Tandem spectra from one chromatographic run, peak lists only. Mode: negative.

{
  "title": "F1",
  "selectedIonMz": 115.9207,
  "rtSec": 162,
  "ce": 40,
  "ms2": {"115.921": 999, "99.926": 399}
}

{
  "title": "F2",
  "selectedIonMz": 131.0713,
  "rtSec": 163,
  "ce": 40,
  "ms2": {"131.071": 292, "115.921": 548, "100.934": 999, "85.066": 386}
}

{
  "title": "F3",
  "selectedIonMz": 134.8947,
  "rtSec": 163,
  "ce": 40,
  "ms2": {"134.895": 999, "99.926": 48}
}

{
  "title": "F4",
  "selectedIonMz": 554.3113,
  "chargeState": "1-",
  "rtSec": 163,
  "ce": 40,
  "ms2": {"407.222": 452, "255.234": 448, "253.218": 967, "152.996": 514, "84.095": 292, "78.959": 999}
}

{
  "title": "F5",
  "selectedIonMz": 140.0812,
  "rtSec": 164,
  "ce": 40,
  "ms2": {"140.081": 999, "102.626": 639, "54.776": 655, "51.753": 595}
}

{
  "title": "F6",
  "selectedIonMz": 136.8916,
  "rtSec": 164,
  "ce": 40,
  "ms2": {"136.892": 999, "128.155": 8, "99.926": 51, "93.035": 26, "77.066": 8, "65.002": 19}
}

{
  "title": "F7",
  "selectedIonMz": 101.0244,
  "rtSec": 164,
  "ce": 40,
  "ms2": {"101.061": 999, "100.934": 911, "100.926": 166, "99.926": 287}
}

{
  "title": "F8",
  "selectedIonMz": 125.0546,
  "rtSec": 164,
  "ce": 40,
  "ms2": {"125.055": 469, "111.012": 242, "106.063": 228, "96.960": 380, "78.959": 999}
}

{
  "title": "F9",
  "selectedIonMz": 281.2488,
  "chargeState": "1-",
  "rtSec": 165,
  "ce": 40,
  "ms2": {"281.249": 999, "257.266": 6, "108.871": 5}
}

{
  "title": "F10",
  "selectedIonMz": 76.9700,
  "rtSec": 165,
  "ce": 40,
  "ms2": {"76.970": 999, "61.964": 6, "59.985": 24, "59.967": 25}
}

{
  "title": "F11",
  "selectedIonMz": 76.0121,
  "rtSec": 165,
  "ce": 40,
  "ms2": {"76.012": 999, "71.079": 190, "60.967": 223, "58.049": 147, "53.906": 154}
}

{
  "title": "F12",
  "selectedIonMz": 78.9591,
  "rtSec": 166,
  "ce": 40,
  "ms2": {"78.959": 999, "65.541": 16, "63.962": 22, "57.587": 15, "57.459": 19}
}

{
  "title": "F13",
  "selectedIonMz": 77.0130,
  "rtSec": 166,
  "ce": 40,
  "ms2": {"77.013": 884, "59.985": 886, "59.967": 999}
}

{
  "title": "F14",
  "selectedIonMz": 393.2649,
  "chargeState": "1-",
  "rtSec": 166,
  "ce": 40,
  "ms2": {"393.265": 999, "211.171": 28, "152.996": 9, "105.963": 6, "95.963": 6, "78.959": 36}
}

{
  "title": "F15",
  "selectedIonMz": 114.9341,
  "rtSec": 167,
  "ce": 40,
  "ms2": {"114.934": 999, "112.880": 20, "97.931": 296}
}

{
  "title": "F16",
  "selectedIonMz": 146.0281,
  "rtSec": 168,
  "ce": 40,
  "ms2": {"146.025": 999, "128.024": 369, "96.960": 526, "57.976": 420}
}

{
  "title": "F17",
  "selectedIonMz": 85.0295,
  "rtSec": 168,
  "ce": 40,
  "ms2": {"85.030": 999, "57.034": 80}
}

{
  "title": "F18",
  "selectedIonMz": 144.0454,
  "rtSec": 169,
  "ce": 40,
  "ms2": {"144.046": 999, "108.093": 55, "100.077": 59, "95.070": 50, "74.025": 590}
}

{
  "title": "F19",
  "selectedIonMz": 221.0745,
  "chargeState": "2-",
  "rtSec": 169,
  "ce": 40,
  "ms2": {"267.124": 179, "224.138": 73, "223.134": 999, "206.127": 44, "180.148": 62, "179.144": 600, "137.025": 53, "129.019": 41, "117.020": 92, "113.025": 222, "99.009": 157, "95.014": 109, "93.035": 47, "89.025": 53, "87.009": 126, "85.030": 330, "75.009": 165, "72.993": 41, "71.014": 252, "59.014": 366, "57.034": 45}
}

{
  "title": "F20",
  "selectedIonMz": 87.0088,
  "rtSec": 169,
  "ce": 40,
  "ms2": {"87.009": 999, "76.735": 255, "64.072": 251, "50.251": 225}
}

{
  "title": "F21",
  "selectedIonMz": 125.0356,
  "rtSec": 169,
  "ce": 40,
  "ms2": {"125.036": 999, "81.035": 396, "68.950": 71}
}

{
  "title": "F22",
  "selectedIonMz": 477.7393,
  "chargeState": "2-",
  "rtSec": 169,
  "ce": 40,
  "ms2": {"615.283": 101, "511.257": 123, "477.740": 961, "469.228": 112, "444.224": 141, "340.188": 270, "323.164": 209, "319.151": 191, "281.249": 999, "280.237": 525, "279.233": 179, "243.171": 187, "209.094": 244, "199.182": 134, "196.038": 145, "186.126": 156, "170.057": 453, "169.098": 595, "166.089": 178, "153.031": 275, "139.088": 178, "130.087": 775, "127.052": 595, "116.050": 179, "109.041": 184, "98.025": 151, "96.009": 277, "78.959": 330}
}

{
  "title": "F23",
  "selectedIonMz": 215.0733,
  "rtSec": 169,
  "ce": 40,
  "ms2": {"215.073": 999, "197.857": 42, "133.049": 127, "129.036": 662, "85.030": 32, "82.961": 194, "81.953": 345, "79.957": 46}
}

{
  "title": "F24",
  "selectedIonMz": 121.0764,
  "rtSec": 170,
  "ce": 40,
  "ms2": {"118.448": 296, "114.822": 303, "93.035": 999, "71.014": 358, "70.233": 297, "67.579": 309, "65.354": 307, "64.112": 300}
}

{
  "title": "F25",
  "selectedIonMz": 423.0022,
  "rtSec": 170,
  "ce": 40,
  "ms2": {"423.002": 999, "359.030": 345, "329.021": 312, "274.878": 39, "258.978": 92, "242.984": 54, "212.003": 80, "152.996": 688, "149.001": 144, "96.970": 46, "80.975": 255, "79.957": 46, "78.959": 789, "62.964": 174}
}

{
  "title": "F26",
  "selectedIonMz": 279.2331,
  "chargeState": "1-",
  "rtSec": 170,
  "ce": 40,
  "ms2": {"279.233": 999, "227.097": 15, "224.772": 5, "200.002": 24, "120.045": 12, "96.960": 15, "80.965": 11}
}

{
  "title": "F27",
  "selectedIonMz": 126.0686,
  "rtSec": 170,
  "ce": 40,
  "ms2": {"75.045": 990, "70.926": 999}
}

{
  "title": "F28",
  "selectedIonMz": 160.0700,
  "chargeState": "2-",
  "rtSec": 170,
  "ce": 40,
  "ms2": {"96.970": 83, "78.959": 999}
}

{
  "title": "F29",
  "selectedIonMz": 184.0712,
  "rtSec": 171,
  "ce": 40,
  "ms2": {"184.071": 908, "157.202": 69, "140.081": 999, "138.066": 64, "63.988": 50}
}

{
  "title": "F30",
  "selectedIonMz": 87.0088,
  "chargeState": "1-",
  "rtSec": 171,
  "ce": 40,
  "ms2": {"70.009": 983, "62.229": 999, "51.881": 895}
}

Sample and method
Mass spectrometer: Thermo Q Exactive HF-X Orbitrap
Preparation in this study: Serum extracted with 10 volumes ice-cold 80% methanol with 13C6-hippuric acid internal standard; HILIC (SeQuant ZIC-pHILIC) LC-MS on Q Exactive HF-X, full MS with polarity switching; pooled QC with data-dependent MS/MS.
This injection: method: negative ion data-dependent MS/MS; run type: pooled QC; material: Blood (serum); chromatography: HILIC; SeQuant ZIC- pHILIC (150 x 2.1mm,5um)
Project: Aromatic Microbial Metabolite Hippuric Acid Potentiates Pro-Inflammatory Responses in Macrophages through TLR-MyD88 Signaling and Lipid Remodeling - Non-targeted metabolomics of C57BL/6 mice infected with Escherichia coli
Accession: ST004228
